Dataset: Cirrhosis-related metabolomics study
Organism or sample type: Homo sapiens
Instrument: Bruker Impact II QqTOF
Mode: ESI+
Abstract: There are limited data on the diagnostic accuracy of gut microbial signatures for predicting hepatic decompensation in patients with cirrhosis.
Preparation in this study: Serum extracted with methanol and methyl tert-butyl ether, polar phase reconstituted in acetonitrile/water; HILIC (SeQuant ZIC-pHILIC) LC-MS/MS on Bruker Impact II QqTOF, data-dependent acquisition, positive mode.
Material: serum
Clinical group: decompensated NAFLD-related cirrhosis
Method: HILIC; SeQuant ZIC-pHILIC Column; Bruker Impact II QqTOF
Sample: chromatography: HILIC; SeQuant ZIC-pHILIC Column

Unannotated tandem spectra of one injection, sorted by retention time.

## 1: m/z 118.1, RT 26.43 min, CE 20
m/z rel_int
118.1 100

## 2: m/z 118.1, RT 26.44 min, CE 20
m/z rel_int
118.1 100

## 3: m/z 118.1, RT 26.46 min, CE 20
m/z rel_int
118.1 100

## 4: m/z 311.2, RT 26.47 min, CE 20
m/z rel_int
223.1 51
311.2 100

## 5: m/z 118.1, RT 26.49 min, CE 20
m/z rel_int
118.1 100

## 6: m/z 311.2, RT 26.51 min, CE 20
m/z rel_int
311.2 100

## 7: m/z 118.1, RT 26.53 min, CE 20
m/z rel_int
118.1 100

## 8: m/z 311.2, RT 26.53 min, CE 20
m/z rel_int
223.1 71
311.2 100

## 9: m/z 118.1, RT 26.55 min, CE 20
m/z rel_int
118.1 100

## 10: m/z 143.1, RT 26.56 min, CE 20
m/z rel_int
83.0 100

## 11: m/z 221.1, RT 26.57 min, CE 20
m/z rel_int
99.0 100

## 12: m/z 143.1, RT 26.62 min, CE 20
m/z rel_int
83.0 100

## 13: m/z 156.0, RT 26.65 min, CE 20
m/z rel_int
99.0 100

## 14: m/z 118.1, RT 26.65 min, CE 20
m/z rel_int
118.1 100

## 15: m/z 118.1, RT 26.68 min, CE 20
m/z rel_int
118.1 100

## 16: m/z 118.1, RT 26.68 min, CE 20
m/z rel_int
118.1 100

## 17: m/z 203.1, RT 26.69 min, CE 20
m/z rel_int
101.0 100
119.0 77

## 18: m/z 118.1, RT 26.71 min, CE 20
m/z rel_int
118.1 100

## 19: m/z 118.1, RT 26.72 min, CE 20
m/z rel_int
118.1 100

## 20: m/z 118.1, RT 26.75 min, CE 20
m/z rel_int
118.1 100

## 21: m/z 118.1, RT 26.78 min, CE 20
m/z rel_int
118.1 100

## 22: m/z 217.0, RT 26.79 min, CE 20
m/z rel_int
99.0 100

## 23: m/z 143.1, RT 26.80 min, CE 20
m/z rel_int
83.0 100

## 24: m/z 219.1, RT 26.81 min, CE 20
m/z rel_int
99.0 100

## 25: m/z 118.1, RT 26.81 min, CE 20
m/z rel_int
118.1 100

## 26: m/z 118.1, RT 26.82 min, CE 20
m/z rel_int
118.1 100

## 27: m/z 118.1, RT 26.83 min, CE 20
m/z rel_int
118.1 100

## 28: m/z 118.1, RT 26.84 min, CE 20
m/z rel_int
118.1 100

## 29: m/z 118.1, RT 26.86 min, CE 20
m/z rel_int
118.1 100

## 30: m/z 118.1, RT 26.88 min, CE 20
m/z rel_int
118.1 100

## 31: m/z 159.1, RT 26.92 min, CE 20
m/z rel_int
99.0 100

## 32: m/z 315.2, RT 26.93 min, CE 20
m/z rel_int
315.2 100

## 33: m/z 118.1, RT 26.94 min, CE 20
m/z rel_int
118.1 100

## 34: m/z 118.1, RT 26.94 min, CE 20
m/z rel_int
118.1 100

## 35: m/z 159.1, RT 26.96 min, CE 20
m/z rel_int
99.0 100

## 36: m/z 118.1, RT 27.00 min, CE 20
m/z rel_int
72.1 41
118.1 100

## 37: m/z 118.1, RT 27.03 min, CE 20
m/z rel_int
118.1 100

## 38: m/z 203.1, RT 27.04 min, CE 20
m/z rel_int
101.0 100

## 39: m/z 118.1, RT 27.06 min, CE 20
m/z rel_int
118.1 100

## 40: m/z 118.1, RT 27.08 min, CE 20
m/z rel_int
118.1 100

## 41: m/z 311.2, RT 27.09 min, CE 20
m/z rel_int
311.2 100

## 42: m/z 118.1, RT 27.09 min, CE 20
m/z rel_int
118.1 100

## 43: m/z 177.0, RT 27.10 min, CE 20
m/z rel_int
118.1 100

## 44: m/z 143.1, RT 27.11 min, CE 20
m/z rel_int
83.0 100

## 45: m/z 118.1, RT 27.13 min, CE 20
m/z rel_int
118.1 100

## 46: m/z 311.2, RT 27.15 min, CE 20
m/z rel_int
311.2 100

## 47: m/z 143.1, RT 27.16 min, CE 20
m/z rel_int
83.0 100

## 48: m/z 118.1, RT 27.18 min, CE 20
m/z rel_int
118.1 100

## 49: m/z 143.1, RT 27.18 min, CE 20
m/z rel_int
83.0 100

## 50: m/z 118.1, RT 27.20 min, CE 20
m/z rel_int
118.1 100

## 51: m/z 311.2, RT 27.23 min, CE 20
m/z rel_int
311.2 100

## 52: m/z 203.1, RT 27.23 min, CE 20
m/z rel_int
101.0 54
119.0 100

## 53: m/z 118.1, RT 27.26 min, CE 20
m/z rel_int
118.1 100

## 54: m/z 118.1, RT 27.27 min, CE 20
m/z rel_int
118.1 100

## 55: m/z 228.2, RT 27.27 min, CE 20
m/z rel_int
95.1 100

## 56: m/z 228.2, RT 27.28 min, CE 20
m/z rel_int
81.1 68
95.1 100
109.1 50

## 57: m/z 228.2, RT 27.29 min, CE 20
m/z rel_int
67.1 42
81.1 85
95.1 100
109.1 75

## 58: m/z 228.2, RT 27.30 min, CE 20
m/z rel_int
67.1 44
81.1 48
95.1 100
109.1 45

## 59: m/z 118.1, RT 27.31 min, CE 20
m/z rel_int
118.1 100

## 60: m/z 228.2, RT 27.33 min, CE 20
m/z rel_int
67.1 37
81.1 44
83.1 35
95.1 100
97.1 30
109.1 62
175.2 34

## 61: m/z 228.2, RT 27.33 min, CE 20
m/z rel_int
67.1 35
81.1 41
83.1 41
95.1 100
109.1 51
175.2 27

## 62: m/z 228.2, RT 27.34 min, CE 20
m/z rel_int
67.1 37
69.1 26
81.1 51
83.1 42
95.1 100
97.1 27
109.1 73
175.2 26

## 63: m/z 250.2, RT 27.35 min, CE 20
m/z rel_int
250.2 100
